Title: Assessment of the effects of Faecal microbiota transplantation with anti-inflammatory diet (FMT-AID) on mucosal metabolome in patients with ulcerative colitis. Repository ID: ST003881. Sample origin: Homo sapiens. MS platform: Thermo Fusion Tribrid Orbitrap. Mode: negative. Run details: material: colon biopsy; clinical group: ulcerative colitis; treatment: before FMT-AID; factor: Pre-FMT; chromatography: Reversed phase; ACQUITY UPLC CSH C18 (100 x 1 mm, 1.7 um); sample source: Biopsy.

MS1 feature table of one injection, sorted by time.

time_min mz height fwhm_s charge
8.06 316.948 4.6e4 53 -
8.06 306.077 3.6e4 44 -
8.06 269.103 2.4e4 12 -
8.06 204.957 2.1e4 53 -
8.06 243.160 2.1e4 11 -
8.06 130.059 1.3e4 156 -
8.06 508.877 1.1e4 43 -
8.06 390.874 9.5e3 23 -
8.06 116.931 8.3e3 9 -
8.06 304.080 7.7e3 9 -
8.06 330.899 7.7e3 30 -
8.09 378.918 5.2e4 50 -
8.09 322.115 3.0e4 145 -
8.09 239.054 2.1e4 18 -
8.09 112.999 1.8e4 30 -
8.09 375.166 1.7e4 9 -
8.09 177.056 1.5e4 12 -
8.09 259.119 1.3e4 48 -
8.09 385.093 1.1e4 9 -
8.09 125.035 9.7e3 318 -
8.09 431.230 9.4e3 9 -
8.09 176.952 9.2e3 21 -
8.09 413.277 8.6e3 12 -
8.09 103.004 7.9e3 87 -
8.09 283.155 7.7e3 18 -
8.09 132.948 7.6e3 25 -
8.12 217.108 8.6e4 9 -
8.12 255.088 6.3e4 7 -
8.12 163.040 3.8e4 83 -
8.12 151.040 2.9e4 176 -
8.12 385.162 2.8e4 7 -
8.12 188.986 1.1e4 27 -
8.12 343.063 1.0e4 18 -
8.12 112.023 9.7e3 336 -
8.12 179.071 8.9e3 20 -
8.12 238.932 8.9e3 50 -
8.12 148.939 8.6e3 23 -
8.15 828.401 1.8e4 7 -
8.15 237.077 1.3e4 14 -
8.15 322.887 1.3e4 74 -
